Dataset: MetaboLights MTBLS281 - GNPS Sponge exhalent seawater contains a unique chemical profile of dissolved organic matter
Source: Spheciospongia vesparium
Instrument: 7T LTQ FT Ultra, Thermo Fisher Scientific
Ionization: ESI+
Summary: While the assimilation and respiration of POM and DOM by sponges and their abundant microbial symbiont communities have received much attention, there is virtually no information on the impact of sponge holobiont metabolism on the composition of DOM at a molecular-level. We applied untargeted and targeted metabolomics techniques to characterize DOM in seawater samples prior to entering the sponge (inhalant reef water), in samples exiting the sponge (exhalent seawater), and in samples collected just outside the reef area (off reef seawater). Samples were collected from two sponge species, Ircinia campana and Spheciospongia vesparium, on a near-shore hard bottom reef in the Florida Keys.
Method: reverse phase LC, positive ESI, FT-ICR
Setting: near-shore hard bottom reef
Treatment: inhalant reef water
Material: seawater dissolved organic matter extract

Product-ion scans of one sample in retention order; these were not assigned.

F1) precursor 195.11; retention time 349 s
ion 88.9256: 3
ion 107.9825: 14
ion 108.9090: 4
ion 121.0572: 1
ion 123.1135: 1
ion 125.0507: 2
ion 133.0064: 6
ion 133.9268: 1
ion 135.0053: 5
ion 136.0255: 3
ion 137.1192: 3
ion 138.0241: 9
ion 138.9992: 4
ion 148.9975: 18
ion 149.9892: 3
ion 151.0472: 33
ion 151.9678: 5
ion 153.0500: 11
ion 153.8973: 2
ion 159.0729: 1
ion 163.1263: 2
ion 166.1249: 1
ion 167.0779: 10
ion 176.0633: 2
ion 177.0552: 100
ion 177.9991: 8
ion 186.0374: 1

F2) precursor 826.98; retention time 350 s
ion 269.2578: 6
ion 423.3226: 6
ion 432.7372: 6
ion 517.3309: 6
ion 530.8997: 10
ion 532.3168: 8
ion 534.1954: 8
ion 605.9958: 7
ion 638.9188: 8
ion 664.1135: 9
ion 694.3220: 10
ion 697.3934: 5
ion 739.1661: 6
ion 746.0870: 16
ion 751.2823: 9
ion 763.1285: 14
ion 764.0959: 11
ion 765.0308: 15
ion 772.1522: 6
ion 773.9318: 6
ion 780.7542: 14
ion 783.4705: 8
ion 786.2354: 10
ion 790.7273: 10
ion 795.1079: 7
ion 803.1678: 8
ion 808.3103: 100
ion 809.2291: 29

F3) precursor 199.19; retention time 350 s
ion 68.9257: 3
ion 69.9620: 3
ion 80.9949: 7
ion 82.9686: 7
ion 85.9873: 5
ion 92.9106: 3
ion 94.9865: 3
ion 97.1103: 4
ion 98.0120: 4
ion 99.0434: 4
ion 110.0375: 2
ion 111.0278: 3
ion 124.9899: 4
ion 128.8611: 3
ion 137.0333: 12
ion 138.9866: 5
ion 143.0881: 4
ion 153.0678: 8
ion 154.1431: 18
ion 155.0159: 3
ion 156.8735: 7
ion 157.8840: 19
ion 163.1322: 11
ion 166.8903: 4
ion 168.9618: 2
ion 171.0573: 62
ion 180.9786: 100
ion 182.1416: 14

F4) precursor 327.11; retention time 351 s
ion 192.2313: 2
ion 214.0956: 1
ion 221.9053: 1
ion 226.2195: 1
ion 227.2083: 3
ion 238.2093: 2
ion 239.1236: 2
ion 239.9851: 1
ion 248.2295: 1
ion 249.0447: 1
ion 262.7478: 2
ion 264.1002: 2
ion 265.0721: 3
ion 267.0059: 5
ion 268.1939: 2
ion 269.1451: 1
ion 273.1861: 2
ion 281.0545: 13
ion 282.0541: 3
ion 283.0677: 10
ion 291.0919: 8
ion 292.1708: 2
ion 295.1457: 2
ion 299.1729: 2
ion 308.2508: 2
ion 309.0839: 100
ion 310.0247: 16
ion 318.2863: 2

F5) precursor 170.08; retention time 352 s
ion 81.9363: 3
ion 83.9642: 3
ion 86.0997: 3
ion 94.9980: 2
ion 96.1153: 1
ion 98.1219: 5
ion 109.1280: 3
ion 109.9561: 16
ion 110.8817: 8
ion 112.0895: 3
ion 114.0219: 1
ion 124.0171: 25
ion 125.1088: 5
ion 126.0957: 6
ion 126.9803: 4
ion 127.9954: 43
ion 129.0067: 2
ion 138.0033: 4
ion 142.0471: 14
ion 143.0210: 3
ion 152.0684: 100
ion 152.9511: 12

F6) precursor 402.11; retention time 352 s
ion 241.0712: 3
ion 273.2727: 2
ion 278.0942: 3
ion 286.1100: 3
ion 300.3689: 3
ion 314.2168: 4
ion 316.1478: 2
ion 321.1060: 2
ion 322.0842: 2
ion 324.0984: 3
ion 328.1847: 2
ion 328.9060: 2
ion 338.2075: 4
ion 340.2137: 3
ion 341.1385: 3
ion 342.3068: 4
ion 356.0945: 9
ion 357.1550: 3
ion 358.2096: 14
ion 359.2820: 2
ion 360.0272: 4
ion 366.1137: 13
ion 366.8506: 13
ion 373.3267: 2
ion 374.1231: 4
ion 383.1623: 11
ion 384.0487: 100
ion 384.9832: 27

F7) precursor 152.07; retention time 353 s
ion 54.9273: 1
ion 82.0496: 1
ion 82.9205: 100
ion 95.9322: 2
ion 107.0219: 1
ion 108.0746: 1
ion 108.9128: 3
ion 109.9926: 90
ion 111.0390: 18
ion 112.1155: 1
ion 119.9020: 1
ion 122.0350: 1
ion 124.0146: 13
ion 125.0761: 2
ion 134.0070: 41
ion 134.9767: 4
ion 137.0923: 2

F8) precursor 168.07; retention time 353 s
ion 94.9849: 2
ion 96.9796: 2
ion 97.8759: 3
ion 108.0246: 1
ion 108.9408: 2
ion 110.1065: 1
ion 111.9360: 4
ion 122.0599: 2
ion 123.0499: 1
ion 123.9482: 4
ion 124.9132: 2
ion 125.9506: 100
ion 126.9081: 2
ion 135.9685: 1
ion 138.1332: 2
ion 140.0279: 8
ion 141.1625: 2
ion 149.9500: 50
ion 150.8686: 5

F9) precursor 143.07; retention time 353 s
ion 60.0380: 2
ion 60.9340: 1
ion 70.9062: 8
ion 71.8894: 2
ion 83.0121: 6
ion 84.8910: 2
ion 86.9939: 2
ion 96.9044: 21
ion 99.0140: 3
ion 100.0934: 4
ion 101.0163: 5
ion 101.9786: 21
ion 106.8861: 8
ion 110.9204: 11
ion 114.9985: 3
ion 124.9243: 100
ion 125.8421: 5

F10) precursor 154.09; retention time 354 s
ion 70.0335: 2
ion 80.9034: 7
ion 81.9319: 2
ion 83.0615: 1
ion 83.9856: 2
ion 86.0018: 5
ion 94.9387: 11
ion 96.1126: 4
ion 97.8820: 7
ion 108.0432: 7
ion 109.0277: 3
ion 110.0187: 8
ion 111.0310: 6
ion 111.9472: 100
ion 113.0707: 6
ion 122.0367: 7
ion 123.0096: 1
ion 124.1442: 1
ion 124.8788: 3
ion 125.9600: 46
ion 127.1164: 4
ion 136.0834: 73
ion 137.0427: 14
ion 138.9605: 1
ion 146.0517: 2

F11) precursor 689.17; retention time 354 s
ion 457.7736: 8
ion 476.1889: 3
ion 483.3050: 5
ion 516.8313: 5
ion 552.7022: 4
ion 574.2335: 4
ion 583.2216: 3
ion 585.2303: 6
ion 588.1691: 7
ion 591.1691: 4
ion 601.9480: 6
ion 606.3691: 6
ion 624.0988: 3
ion 626.3552: 4
ion 636.5701: 4
ion 643.1459: 10
ion 643.8326: 9
ion 645.2851: 24
ion 652.1174: 12
ion 652.9876: 8
ion 654.1898: 9
ion 657.2918: 8
ion 659.1073: 7
ion 661.3633: 5
ion 670.0638: 27
ion 671.1037: 100
ion 672.1393: 24
ion 680.3400: 3

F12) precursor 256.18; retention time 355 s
ion 164.0618: 1
ion 181.0391: 2
ion 182.1535: 2
ion 192.1446: 2
ion 194.1576: 2
ion 194.9583: 2
ion 196.1383: 16
ion 197.0477: 2
ion 198.2241: 2
ion 199.1214: 1
ion 200.1741: 1
ion 210.1579: 10
ion 211.1948: 5
ion 212.1896: 5
ion 213.0951: 3
ion 214.1794: 2
ion 215.0765: 1
ion 220.0298: 5
ion 221.0385: 2
ion 224.1709: 3
ion 226.2541: 1
ion 228.0449: 3
ion 237.0745: 5
ion 238.0918: 54
ion 239.0866: 100
ion 240.2072: 1
ion 241.1201: 1
ion 247.1123: 1

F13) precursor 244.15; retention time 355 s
ion 101.0317: 1
ion 118.0033: 2
ion 152.0356: 2
ion 166.0338: 2
ion 170.0745: 100
ion 182.0105: 2
ion 184.2143: 5
ion 185.1321: 1
ion 186.1053: 2
ion 197.1318: 1
ion 198.0636: 4
ion 199.1173: 2
ion 200.0742: 3
ion 202.2278: 1
ion 208.1089: 13
ion 212.0908: 1
ion 216.0921: 4
ion 221.0390: 1
ion 225.9899: 42
ion 227.1586: 8
ion 229.1246: 1
ion 235.0597: 2

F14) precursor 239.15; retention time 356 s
ion 88.9216: 38
ion 106.9726: 1
ion 132.9446: 100
ion 136.0545: 1
ion 140.9778: 1
ion 150.9790: 10
ion 165.1324: 4
ion 167.0258: 1
ion 175.0897: 1
ion 177.0203: 23
ion 178.1174: 2
ion 178.9729: 3
ion 193.0923: 7
ion 195.0616: 11
ion 197.1571: 3
ion 202.9564: 2
ion 211.1415: 4
ion 220.2593: 2
ion 221.0124: 39
ion 221.9968: 5

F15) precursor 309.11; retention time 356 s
ion 190.0621: 2
ion 204.1743: 3
ion 208.7932: 2
ion 220.2097: 4
ion 220.9646: 2
ion 224.1920: 2
ion 234.0428: 2
ion 235.0872: 2
ion 236.0421: 3
ion 245.0982: 2
ion 246.0942: 4
ion 247.1099: 8
ion 248.1597: 11
ion 249.0573: 4
ion 250.1932: 3
ion 262.1618: 7
ion 263.0292: 12
ion 264.0597: 12
ion 265.1009: 10
ion 265.9544: 3
ion 272.2247: 4
ion 273.0350: 11
ion 274.0983: 3
ion 276.1802: 2
ion 281.1209: 5
ion 290.1545: 39
ion 291.1344: 100
ion 291.9944: 16

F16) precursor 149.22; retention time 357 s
ion 68.9490: 5
ion 71.0889: 7
ion 84.8775: 4
ion 86.8931: 8
ion 94.8907: 5
ion 100.1337: 4
ion 103.0541: 64
ion 103.9644: 6
ion 106.9681: 53
ion 108.0741: 28
ion 119.1513: 21
ion 121.0832: 96
ion 131.1228: 100
ion 132.1124: 53
ion 140.1148: 13

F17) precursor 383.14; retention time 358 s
ion 234.1456: 2
ion 249.1978: 2
ion 277.2268: 2
ion 280.2992: 2
ion 291.0861: 1
ion 293.0202: 2
ion 293.9752: 1
ion 295.2244: 1
ion 309.3312: 1
ion 311.6850: 1
ion 319.0584: 4
ion 320.2186: 1
ion 321.1362: 6
ion 321.9641: 1
ion 323.1349: 5
ion 324.0949: 2
ion 329.0092: 2
ion 337.2370: 9
ion 338.0922: 1
ion 339.2490: 8
ion 340.1555: 1
ion 347.1338: 12
ion 348.0790: 3
ion 351.3260: 3
ion 355.2732: 2
ion 360.2948: 1
ion 365.1213: 100
ion 366.1035: 16

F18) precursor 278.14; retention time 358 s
ion 160.0915: 3
ion 176.0222: 3
ion 190.0047: 5
ion 192.0018: 3
ion 204.2083: 5
ion 205.0730: 5
ion 206.1574: 4
ion 207.0933: 6
ion 214.1850: 8
ion 216.0781: 7
ion 217.2505: 4
ion 218.0907: 8
ion 219.0000: 11
ion 220.0997: 5
ion 222.1635: 2
ion 231.0701: 7
ion 232.1351: 19
ion 233.0546: 6
ion 234.0798: 14
ion 235.0049: 7
ion 236.1257: 6
ion 242.0730: 8
ion 243.0887: 3
ion 245.9945: 4
ion 250.1685: 6
ion 259.0005: 5
ion 260.0839: 100
ion 260.9955: 15

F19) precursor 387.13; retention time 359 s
ion 205.0318: 2
ion 260.0761: 2
ion 270.1512: 2
ion 277.1552: 2
ion 286.0574: 3
ion 298.0591: 3
ion 298.9171: 2
ion 300.8156: 3
ion 305.3763: 2
ion 307.0981: 3
ion 312.9334: 2
ion 314.3169: 2
ion 323.0679: 4
ion 324.7388: 4
ion 325.3197: 4
ion 327.2114: 3
ion 333.0976: 2
ion 341.0961: 11
ion 342.0357: 6
ion 343.0925: 16
ion 344.0568: 6
ion 347.0964: 2
ion 350.9198: 15
ion 352.0408: 4
ion 359.0959: 4
ion 369.0961: 100
ion 370.1100: 25
ion 377.9105: 3

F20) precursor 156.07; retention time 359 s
ion 57.9176: 3
ion 73.9786: 1
ion 85.9516: 8
ion 95.8955: 4
ion 96.8958: 2
ion 109.9827: 10
ion 110.9799: 4
ion 112.0816: 3
ion 113.0366: 3
ion 113.9201: 100
ion 115.0306: 2
ion 124.0534: 6
ion 125.8846: 1
ion 128.0403: 20
ion 137.9301: 42
ion 139.0938: 8

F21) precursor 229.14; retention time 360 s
ion 116.0338: 2
ion 127.0470: 1
ion 128.9701: 6
ion 141.1233: 2
ion 146.8241: 8
ion 155.1382: 2
ion 156.1000: 3
ion 158.9656: 3
ion 161.1759: 2
ion 164.8641: 1
ion 167.1219: 2
ion 168.1209: 2
ion 169.0153: 3
ion 170.1209: 5
ion 173.1071: 4
ion 183.0287: 10
ion 184.1551: 3
ion 185.1383: 4
ion 186.1227: 2
ion 186.9763: 3
ion 188.0210: 2
ion 193.1468: 9
ion 197.0759: 4
ion 198.1448: 6
ion 201.0805: 8
ion 211.0332: 100
ion 212.0245: 19
ion 214.2191: 2

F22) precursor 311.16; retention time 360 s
ion 179.0880: 14
ion 197.9864: 4
ion 204.1103: 1
ion 205.1744: 1
ion 206.0994: 3
ion 207.0747: 2
ion 221.1255: 1
ion 229.1935: 2
ion 231.1068: 2
ion 247.1504: 2
ion 249.1933: 11
ion 250.2276: 1
ion 251.0454: 4
ion 252.0768: 1
ion 264.0597: 5
ion 265.1017: 8
ion 266.1281: 4
ion 267.0936: 9
ion 268.1826: 1
ion 269.1480: 4
ion 275.0187: 5
ion 276.2077: 2
ion 278.9675: 3
ion 281.8989: 2
ion 283.0320: 4
ion 293.0639: 100
ion 294.0246: 14
ion 302.0656: 5

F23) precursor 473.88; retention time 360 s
ion 326.0834: 3
ion 340.1188: 2
ion 372.0036: 3
ion 386.2111: 2
ion 393.0668: 3
ion 403.1183: 3
ion 410.1883: 3
ion 411.0645: 6
ion 412.1630: 5
ion 413.1977: 5
ion 418.9913: 3
ion 420.1098: 3
ion 420.8890: 3
ion 427.1332: 5
ion 428.0815: 8
ion 429.1989: 16
ion 430.2126: 11
ion 431.1471: 2
ion 437.0197: 23
ion 438.1026: 13
ion 438.9294: 12
ion 442.2463: 4
ion 445.0372: 4
ion 446.1765: 2
ion 455.0381: 100
ion 456.0260: 84
ion 456.8868: 20
ion 464.1657: 2

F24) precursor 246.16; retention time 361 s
ion 146.0432: 1
ion 171.8450: 1
ion 174.1264: 2
ion 174.8300: 2
ion 182.0918: 1
ion 183.9570: 3
ion 185.9808: 3
ion 186.9988: 100
ion 188.1146: 1
ion 197.9353: 3
ion 200.1536: 4
ion 201.1176: 1
ion 202.0771: 7
ion 202.9110: 2
ion 204.2005: 4
ion 210.1699: 2
ion 214.0308: 1
ion 218.1321: 6
ion 228.1585: 33
ion 229.1523: 7
ion 230.9841: 3
ion 237.1790: 2

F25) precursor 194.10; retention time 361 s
ion 95.8589: 2
ion 108.0273: 3
ion 108.9588: 5
ion 110.1164: 2
ion 120.1433: 3
ion 121.9491: 3
ion 123.8737: 29
ion 125.9759: 4
ion 131.0044: 2
ion 134.0272: 4
ion 136.0882: 3
ion 137.0700: 8
ion 138.0295: 6
ion 148.0414: 14
ion 149.1281: 13
ion 149.9238: 4
ion 150.9756: 18
ion 152.0755: 20
ion 152.9469: 19
ion 158.9851: 5
ion 162.1044: 8
ion 163.9776: 4
ion 166.0984: 12
ion 167.0630: 3
ion 175.1258: 2
ion 175.9995: 100
ion 177.0324: 15
ion 179.1288: 10

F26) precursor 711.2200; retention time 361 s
ion 411.3058: 4
ion 427.3267: 4
ion 487.9048: 7
ion 506.2813: 4
ion 528.4462: 4
ion 550.0686: 4
ion 578.5095: 6
ion 587.7167: 6
ion 596.0208: 7
ion 627.2587: 4
ion 636.1577: 5
ion 649.0992: 7
ion 650.2807: 7
ion 657.3201: 6
ion 665.2982: 7
ion 666.9579: 21
ion 671.9627: 6
ion 672.9983: 7
ion 674.4257: 6
ion 675.1184: 8
ion 679.1498: 6
ion 681.3446: 5
ion 691.0476: 9
ion 692.2155: 12
ion 693.0839: 100
ion 694.2009: 18
ion 702.2833: 10
ion 702.7850: 7

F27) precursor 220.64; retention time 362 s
ion 136.0195: 5
ion 138.0653: 5
ion 139.0682: 6
ion 147.0581: 6
ion 147.9855: 5
ion 151.1347: 4
ion 160.1572: 7
ion 160.9520: 12
ion 162.1305: 8
ion 163.9721: 5
ion 164.9956: 5
ion 171.1801: 4
ion 174.1205: 10
ion 174.9404: 19
ion 175.9991: 10
ion 177.0279: 13
ion 177.9861: 25
ion 178.9887: 18
ion 188.9795: 6
ion 190.0891: 8
ion 192.0192: 30
ion 193.0617: 32
ion 197.9681: 4
ion 202.0684: 70
ion 203.0417: 100
ion 203.9814: 12
ion 205.0590: 5
ion 210.8495: 4

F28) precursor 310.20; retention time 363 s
ion 124.1374: 3
ion 149.9989: 4
ion 218.1015: 2
ion 220.1299: 2
ion 224.2285: 2
ion 232.2291: 2
ion 235.1374: 2
ion 236.1951: 5
ion 238.1737: 2
ion 246.0710: 3
ion 248.2370: 6
ion 249.0325: 2
ion 250.2011: 4
ion 262.9897: 15
ion 264.1570: 13
ion 265.2083: 6
ion 266.0433: 13
ion 267.1672: 3
ion 268.0496: 3
ion 274.0861: 12
ion 275.0656: 2
ion 278.1357: 3
ion 282.1316: 5
ion 288.1492: 2
ion 291.1517: 3
ion 292.1431: 100
ion 293.0482: 16
ion 301.2455: 3

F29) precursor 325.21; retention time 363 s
ion 179.1766: 2
ion 213.0797: 2
ion 217.0037: 2
ion 235.1117: 2
ion 237.1840: 2
ion 245.0938: 2
ion 247.1009: 2
ion 250.1071: 2
ion 251.2503: 3
ion 261.0403: 4
ion 263.0829: 6
ion 264.0433: 2
ion 265.0673: 8
ion 268.2138: 10
ion 269.0614: 44
ion 279.0107: 15
ion 280.0883: 2
ion 281.1368: 11
ion 282.0304: 2
ion 283.0564: 2
ion 288.9806: 10
ion 290.0824: 4
ion 293.0369: 3
ion 297.1184: 4
ion 306.9990: 100
ion 308.1301: 25
ion 316.1984: 4
ion 316.6993: 3

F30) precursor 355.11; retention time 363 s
ion 238.1803: 2
ion 248.0970: 2
ion 265.1841: 2
ion 267.1813: 2
ion 275.1735: 2
ion 278.0756: 1
ion 279.2479: 2
ion 281.1437: 2
ion 291.1608: 4
ion 292.0239: 3
ion 293.0601: 5
ion 294.0098: 4
ion 295.2275: 4
ion 301.2029: 2
ion 308.1059: 3
ion 308.9734: 11
ion 310.0547: 4
ion 311.0548: 11
ion 312.0775: 4
ion 318.0856: 3
ion 319.1052: 15
ion 320.0311: 3
ion 323.0351: 2
ion 327.2216: 2
ion 336.1978: 24
ion 337.0369: 100
ion 338.0443: 16
ion 346.2635: 4
